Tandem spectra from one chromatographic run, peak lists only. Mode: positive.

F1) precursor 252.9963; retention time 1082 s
(98.9839,100) | (174.9916,69) | (175.9949,5) | (176.9886,68) | (206.0014,6)

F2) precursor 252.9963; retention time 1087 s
(98.9840,100) | (174.9917,68) | (175.9951,5) | (176.9887,72) | (206.0009,7)

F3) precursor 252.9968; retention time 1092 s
(98.9842,100) | (174.9920,70) | (175.9957,6) | (176.9890,72) | (206.0093,10)

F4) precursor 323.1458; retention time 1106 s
(195.0876,13) | (195.1012,30) | (195.1221,4) | (195.1376,9) | (202.1526,6) | (206.0091,19) | (209.0781,14) | (210.0863,4) | (251.1248,9) | (265.1047,5) | (272.0758,4) | (272.1167,5) | (273.8201,4) | (295.1143,100) | (305.1718,5) | (305.2109,11) | (323.1445,9)

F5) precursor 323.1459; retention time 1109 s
(195.0873,15) | (195.1013,27) | (195.1216,4) | (195.1376,12) | (205.9195,5) | (206.0052,23) | (206.0915,6) | (209.0780,14) | (251.1249,9) | (253.0356,5) | (265.1042,11) | (273.8073,9) | (273.8223,27) | (284.0798,6) | (295.1142,100) | (305.1736,8) | (305.2106,13) | (305.2465,4)

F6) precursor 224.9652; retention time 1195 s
(56.9313,4) | (67.9924,4) | (76.0167,4) | (87.9011,4) | (97.0149,5) | (98.9839,20) | (107.8834,4) | (112.1089,4) | (116.8546,5) | (124.9996,22) | (160.9760,100) | (161.9316,8) | (162.9731,87) | (199.9157,5) | (202.1519,7) | (205.9159,7) | (206.0024,38) | (206.0877,7)

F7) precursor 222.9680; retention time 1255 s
(98.9838,11) | (124.9995,15) | (160.9760,100) | (205.9934,15)

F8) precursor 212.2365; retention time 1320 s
(73.0376,6) | (83.0490,11) | (84.9080,6) | (93.0180,7) | (98.9308,6) | (118.0485,6) | (123.8377,7) | (156.0187,6) | (159.8454,6) | (161.9233,7) | (169.2212,6) | (180.2220,6) | (199.9038,8) | (202.1534,12) | (205.9151,11) | (205.9622,10) | (206.0002,56) | (212.2366,100)

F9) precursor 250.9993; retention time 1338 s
(83.0491,6) | (98.9840,73) | (100.0319,4) | (132.8670,4) | (133.8228,4) | (161.9255,5) | (174.9917,100) | (199.9094,5) | (202.1586,7) | (205.9155,5) | (206.0009,30)

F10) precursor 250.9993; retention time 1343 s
(61.9279,4) | (98.9840,67) | (161.9349,5) | (174.9917,100) | (202.1569,5) | (206.0007,27) | (206.0860,6)

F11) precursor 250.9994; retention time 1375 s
(83.0490,6) | (98.9840,70) | (161.9377,4) | (174.9917,100) | (199.9240,6) | (202.1584,7) | (205.9178,5) | (206.0037,29)

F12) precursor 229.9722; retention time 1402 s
(82.9674,6) | (83.0490,17) | (91.9525,6) | (106.1329,6) | (116.0526,15) | (117.8394,7) | (142.1101,7) | (149.9632,6) | (197.1081,7) | (197.2068,6) | (199.9130,11) | (202.1530,14) | (205.9126,13) | (205.9983,56) | (207.8483,7) | (215.9845,7) | (227.2473,6) | (229.9723,100)

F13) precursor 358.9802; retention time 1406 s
(116.0527,22) | (152.0126,12) | (195.0872,8) | (195.1374,7) | (206.0075,15) | (207.0910,8) | (229.9722,100) | (252.9885,6) | (273.8186,17) | (283.0349,22) | (327.1577,9)

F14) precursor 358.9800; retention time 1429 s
(116.0526,24) | (152.0126,14) | (195.0869,6) | (195.1015,8) | (195.1375,6) | (206.0038,17) | (207.0911,8) | (229.9724,100) | (252.9888,7) | (273.8205,19) | (283.0348,22) | (284.0783,4) | (313.2361,4) | (327.1586,8) | (341.1978,4)

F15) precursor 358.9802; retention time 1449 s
(116.0527,18) | (152.0126,11) | (195.0875,4) | (195.1009,7) | (195.1374,10) | (202.1575,4) | (205.0757,4) | (205.9954,18) | (207.0912,9) | (229.9723,100) | (230.9769,4) | (252.9883,8) | (273.8185,20) | (283.0354,20) | (284.0793,5) | (327.1579,70)

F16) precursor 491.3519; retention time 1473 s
(199.9275,10) | (202.1564,8) | (205.9140,11) | (205.9998,46) | (206.0854,8) | (221.1535,26) | (265.1951,12) | (273.8194,57) | (283.2061,13) | (284.0783,10) | (325.2196,8) | (385.2736,46) | (391.2073,7) | (391.2464,10) | (391.2843,65) | (399.2893,100) | (449.8331,10) | (473.3389,16)

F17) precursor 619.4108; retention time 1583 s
(203.1795,5) | (205.9986,14) | (221.1542,5) | (273.8194,15) | (391.2843,18) | (391.3357,5) | (409.3466,30) | (411.3254,14) | (427.3588,4) | (437.3416,100) | (455.3524,37) | (472.3187,6) | (538.3653,15) | (539.3683,5) | (583.4144,18) | (601.4241,45)

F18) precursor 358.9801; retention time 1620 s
(116.0526,25) | (152.0124,13) | (172.1151,21) | (195.0869,9) | (195.1013,7) | (195.1374,16) | (202.1532,6) | (206.0036,30) | (207.0906,7) | (229.9723,100) | (253.0233,5) | (268.2989,20) | (273.8186,35) | (283.0351,23) | (284.0797,5) | (295.2240,5) | (313.2387,5) | (341.1961,5)

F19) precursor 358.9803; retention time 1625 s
(116.0526,26) | (152.0127,11) | (172.1149,12) | (195.0874,10) | (195.1375,9) | (202.1511,4) | (205.9170,4) | (206.0024,24) | (206.0873,5) | (207.0911,6) | (229.9723,100) | (252.9883,8) | (268.2991,16) | (273.8184,31) | (283.0349,22) | (295.2246,5) | (313.2374,5) | (341.1952,5)

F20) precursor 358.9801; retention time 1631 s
(116.0526,23) | (152.0129,11) | (172.1149,9) | (195.0871,9) | (195.1374,9) | (199.9182,5) | (202.1548,5) | (205.0753,4) | (206.0032,26) | (206.0885,5) | (207.0908,10) | (229.9723,100) | (252.9883,10) | (268.2992,12) | (273.8184,34) | (283.0345,22) | (284.0783,7) | (295.2253,4)

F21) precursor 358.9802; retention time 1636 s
(116.0527,26) | (152.0128,13) | (172.1154,7) | (195.0874,7) | (195.1012,7) | (195.1379,13) | (202.1527,7) | (205.9967,31) | (207.0905,11) | (229.9724,100) | (268.2990,26) | (272.1313,7) | (272.2881,8) | (283.0352,22) | (284.0775,7) | (295.2255,8) | (313.2352,7) | (341.2291,7)

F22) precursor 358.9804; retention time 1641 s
(116.0527,23) | (152.0128,11) | (195.0877,9) | (195.1007,6) | (195.1374,10) | (199.9270,5) | (202.1529,6) | (205.9108,5) | (205.9960,26) | (207.0913,8) | (229.9724,88) | (252.9888,6) | (268.2991,100) | (273.8186,6) | (283.0348,18) | (295.2257,5) | (327.1728,7) | (341.1974,6)

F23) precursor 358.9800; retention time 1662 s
(116.0531,25) | (152.0134,9) | (161.9346,4) | (195.0878,8) | (195.1383,14) | (202.1524,6) | (205.9987,26) | (206.0846,4) | (207.0923,6) | (229.9733,100) | (230.1905,8) | (252.9889,6) | (268.3003,45) | (273.8198,28) | (283.0364,17) | (284.0801,7) | (341.2366,4)

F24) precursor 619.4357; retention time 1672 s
(199.9217,5) | (205.9989,19) | (221.1543,7) | (273.8199,24) | (391.2843,18) | (391.3199,6) | (437.3438,6) | (449.8217,5) | (472.3195,5) | (538.3655,11) | (539.3706,7) | (583.4158,42) | (600.4156,8) | (601.4261,100) | (619.4404,86)

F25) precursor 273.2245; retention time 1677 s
(201.1666,16) | (217.1616,16) | (219.1769,100) | (220.1804,8)

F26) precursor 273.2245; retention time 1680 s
(201.1666,15) | (217.1617,15) | (219.1770,100)

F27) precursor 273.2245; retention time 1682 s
(201.1666,16) | (217.1616,16) | (219.1770,100) | (220.1805,11)

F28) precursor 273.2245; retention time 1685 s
(201.1666,14) | (217.1616,16) | (219.1770,100)

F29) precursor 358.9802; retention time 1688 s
(116.0528,20) | (152.0127,9) | (195.0879,7) | (195.1017,5) | (195.1230,5) | (195.1377,15) | (205.0753,6) | (205.7549,5) | (205.9119,6) | (205.9975,29) | (207.0902,6) | (229.9724,100) | (252.9884,8) | (268.2990,27) | (273.8185,34) | (283.0348,23) | (295.2251,7) | (340.3562,11)

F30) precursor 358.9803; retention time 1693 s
(116.0527,27) | (152.0130,11) | (195.0874,8) | (195.1017,7) | (195.1378,10) | (199.9104,6) | (202.1557,7) | (205.9132,9) | (205.9984,31) | (207.0913,7) | (229.9723,100) | (252.9883,7) | (253.0115,6) | (268.2991,29) | (273.8188,38) | (283.0348,25) | (284.0784,6) | (340.3567,14)

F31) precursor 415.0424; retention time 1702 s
(116.0530,22) | (128.1436,16) | (172.1158,80) | (202.1568,10) | (205.9129,8) | (205.9991,43) | (208.0759,16) | (229.9734,100) | (263.1551,12) | (264.1054,8) | (273.8195,50) | (284.0797,8) | (286.0358,69) | (339.0990,26) | (391.2843,37) | (391.3205,16) | (397.3275,9) | (413.3247,28)

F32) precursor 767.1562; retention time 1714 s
(205.9978,10) | (273.8193,14) | (391.2843,10) | (415.0424,100) | (471.1061,5) | (749.5007,4) | (765.5303,4)

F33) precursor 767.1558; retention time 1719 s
(205.9976,11) | (273.8196,13) | (391.2843,10) | (415.0428,100) | (471.1056,5) | (749.5045,6) | (765.5357,4)

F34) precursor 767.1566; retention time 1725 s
(205.9953,11) | (273.8186,14) | (391.2837,8) | (415.0413,100) | (749.5021,5)

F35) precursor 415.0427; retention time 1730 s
(116.0526,29) | (128.1433,14) | (172.1151,80) | (195.0873,9) | (195.1380,21) | (199.9234,6) | (202.1534,7) | (205.9960,40) | (208.0755,16) | (229.9725,100) | (230.9656,6) | (263.1537,12) | (264.1055,8) | (273.8186,46) | (286.0347,64) | (339.0979,27) | (397.3065,8) | (413.3233,50)

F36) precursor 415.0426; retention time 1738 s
(116.0526,25) | (128.1432,14) | (172.1151,79) | (195.1012,10) | (195.1379,13) | (205.9992,36) | (206.0855,7) | (208.0754,19) | (229.9722,100) | (252.9874,7) | (253.0320,6) | (263.1539,8) | (273.8182,39) | (284.0198,6) | (284.0786,9) | (286.0344,65) | (339.0971,29) | (413.3224,54)

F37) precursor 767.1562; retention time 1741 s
(205.9993,10) | (273.8185,14) | (391.2833,7) | (415.0410,100) | (471.1044,4) | (765.5372,4)

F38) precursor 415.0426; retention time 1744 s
(116.0525,24) | (128.1430,17) | (161.9329,12) | (172.1149,90) | (173.1189,8) | (195.0873,10) | (195.1373,18) | (199.9205,7) | (202.1534,9) | (206.0012,47) | (208.0751,14) | (229.9721,100) | (264.1047,10) | (273.8182,54) | (284.0783,8) | (286.0345,62) | (339.0964,21) | (413.3220,57)

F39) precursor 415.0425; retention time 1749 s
(116.0526,22) | (128.1431,19) | (172.1150,97) | (195.0862,12) | (195.1019,8) | (195.1375,13) | (202.1509,13) | (206.0023,47) | (208.0745,16) | (229.9723,100) | (252.9875,10) | (263.1531,9) | (273.8182,61) | (286.0342,61) | (334.8158,9) | (339.0967,29) | (397.2209,10) | (413.3217,72)

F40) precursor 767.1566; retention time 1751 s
(205.9976,11) | (273.8183,14) | (391.2824,6) | (415.0409,100) | (471.1031,7) | (749.5013,5) | (765.5302,7)

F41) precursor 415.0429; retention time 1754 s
(116.0527,25) | (128.1431,18) | (172.1150,95) | (195.1370,17) | (202.1493,11) | (205.9144,8) | (206.0013,42) | (208.0752,19) | (229.9721,100) | (263.1532,9) | (264.1043,9) | (273.8181,54) | (284.0170,9) | (284.0791,9) | (286.0344,72) | (339.0972,22) | (397.3105,10) | (413.3225,61)

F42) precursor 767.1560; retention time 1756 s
(206.0049,12) | (273.8182,13) | (391.2831,7) | (415.0408,100) | (471.1033,5) | (749.4978,5) | (765.5311,9)

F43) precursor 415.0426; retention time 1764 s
(116.0527,26) | (128.1431,18) | (172.1151,100) | (195.0874,9) | (195.1383,11) | (199.9242,9) | (205.9214,9) | (206.0078,42) | (208.0754,19) | (229.9724,97) | (252.9877,10) | (263.1542,9) | (273.8186,49) | (284.0190,8) | (286.0345,69) | (339.0980,28) | (397.2219,8) | (413.3221,50)

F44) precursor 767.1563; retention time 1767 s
(206.0023,14) | (273.8184,17) | (391.2829,9) | (415.0414,100) | (471.1050,7) | (647.7478,5) | (749.5048,5) | (765.5311,8)

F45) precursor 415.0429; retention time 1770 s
(116.0527,22) | (128.1430,16) | (161.9333,10) | (172.1150,93) | (199.9181,12) | (202.1514,12) | (206.0027,50) | (208.0747,19) | (229.9723,100) | (253.0220,10) | (263.1546,11) | (272.1760,11) | (272.2181,10) | (273.8184,14) | (284.0779,11) | (286.0348,53) | (339.0977,27) | (413.3218,62)

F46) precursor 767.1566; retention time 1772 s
(206.0067,15) | (273.8187,19) | (391.2818,11) | (415.0410,100) | (471.1027,5) | (647.7333,4) | (749.5014,5) | (765.5288,10)

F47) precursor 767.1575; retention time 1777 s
(206.0013,14) | (273.8189,17) | (391.2827,7) | (415.0415,100) | (471.1041,6) | (765.5340,9)

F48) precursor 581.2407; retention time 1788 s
(205.9989,11) | (273.8186,12) | (469.1149,4) | (525.1783,100) | (526.1816,16)

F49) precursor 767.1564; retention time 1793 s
(205.9999,17) | (273.8184,21) | (284.0776,4) | (391.2834,10) | (415.0414,100) | (471.1059,6) | (647.7192,5) | (749.5054,5) | (765.5298,10)

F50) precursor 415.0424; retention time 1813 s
(116.0525,25) | (128.1431,20) | (172.1149,71) | (202.1514,13) | (205.9117,12) | (205.9974,51) | (206.0829,11) | (208.0746,12) | (229.9721,100) | (253.0168,10) | (263.1527,11) | (272.2904,15) | (273.8186,13) | (284.0787,13) | (286.0345,68) | (339.0973,18) | (391.2817,26) | (413.3228,38)

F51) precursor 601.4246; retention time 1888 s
(202.1541,9) | (205.9114,9) | (205.9968,40) | (221.1536,13) | (264.1039,7) | (273.8185,46) | (284.0790,7) | (391.2818,8) | (412.3649,18) | (449.7885,7) | (454.3036,8) | (491.3521,13) | (509.3625,22) | (520.3525,17) | (521.3599,9) | (565.3996,8) | (583.4130,100) | (584.4162,9)

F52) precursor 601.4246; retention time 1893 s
(161.9217,9) | (202.1539,12) | (205.9090,10) | (205.9954,57) | (206.0809,9) | (221.1526,15) | (264.1040,10) | (273.8182,65) | (284.0764,10) | (391.2802,12) | (411.3628,11) | (412.3635,27) | (449.7833,11) | (491.3510,17) | (509.3593,16) | (520.3527,21) | (583.4117,100) | (585.1567,9)

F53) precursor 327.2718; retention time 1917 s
(109.1009,26) | (174.9914,8) | (201.1664,85) | (202.1535,4) | (205.9129,4) | (205.9991,26) | (206.0854,5) | (217.1614,8) | (219.1770,100) | (250.9991,26) | (264.1062,5) | (273.8183,32) | (284.0782,6) | (309.3127,4)

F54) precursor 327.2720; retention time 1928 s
(109.1009,28) | (201.1665,79) | (202.1509,5) | (205.9983,21) | (217.1618,6) | (219.1770,100) | (250.9990,14) | (273.8185,24) | (284.0792,4)

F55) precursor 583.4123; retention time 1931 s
(199.9073,5) | (202.1523,7) | (205.9977,39) | (206.0836,7) | (221.1528,22) | (264.1034,6) | (273.8184,44) | (284.0778,6) | (375.2668,6) | (377.2451,6) | (403.2964,7) | (449.7944,9) | (477.3378,6) | (491.3503,100) | (509.3384,6) | (547.3956,6) | (565.4020,69) | (566.4056,8)

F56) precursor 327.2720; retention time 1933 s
(109.1009,26) | (201.1665,62) | (205.9960,13) | (217.1613,10) | (219.1770,100) | (250.9989,9)

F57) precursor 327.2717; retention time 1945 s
(109.1010,29) | (149.9995,5) | (161.9320,6) | (174.9912,11) | (201.1665,67) | (205.9157,9) | (206.0009,44) | (206.0869,8) | (217.1617,11) | (219.1770,100) | (250.9992,33) | (252.1509,6) | (253.0185,7) | (264.1039,8) | (273.8185,54) | (274.1770,6) | (284.0777,12) | (302.1629,5)

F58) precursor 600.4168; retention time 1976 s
(199.9188,7) | (202.1515,10) | (205.9974,36) | (221.1532,25) | (272.2165,7) | (273.8193,9) | (284.0792,8) | (325.2152,8) | (433.2644,9) | (449.8191,8) | (454.3077,11) | (507.3460,23) | (508.3492,12) | (520.3536,42) | (557.4526,100) | (581.4038,8) | (583.4048,15) | (583.4420,16)

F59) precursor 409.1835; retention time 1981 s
(116.0527,12) | (172.1152,100) | (205.9960,12) | (273.8187,13) | (280.0312,23)

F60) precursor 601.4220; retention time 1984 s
(205.9980,12) | (221.1533,25) | (299.2000,4) | (301.2163,4) | (393.2804,6) | (442.3067,6) | (454.3059,5) | (491.3510,21) | (507.3450,4) | (508.3516,7) | (509.3616,20) | (520.3548,15) | (521.3583,7) | (557.4527,57) | (558.4564,25) | (565.4025,8) | (583.4118,100) | (584.4412,5)

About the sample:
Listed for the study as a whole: microalgae, Cladophora, Ascophyllum nodosum, Saccorhiza polyschides
MS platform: LTQ Orbitrap
Preparation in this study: Cultures with HP-20 resin, cells and resin extracted with ethyl acetate, dissolved in methanol at 1 mg/mL; ACE C18 column, water/acetonitrile with 0.1% formic acid gradient, LTQ Orbitrap, positive ESI, data-dependent MS/MS.
Extract: ethyl acetate
Strain: CCAP 849-1
Material: microalgal culture extract
Study: Exploring the Chemical Space of Seaweeds and Microalgae Using Comparative Metabolomics
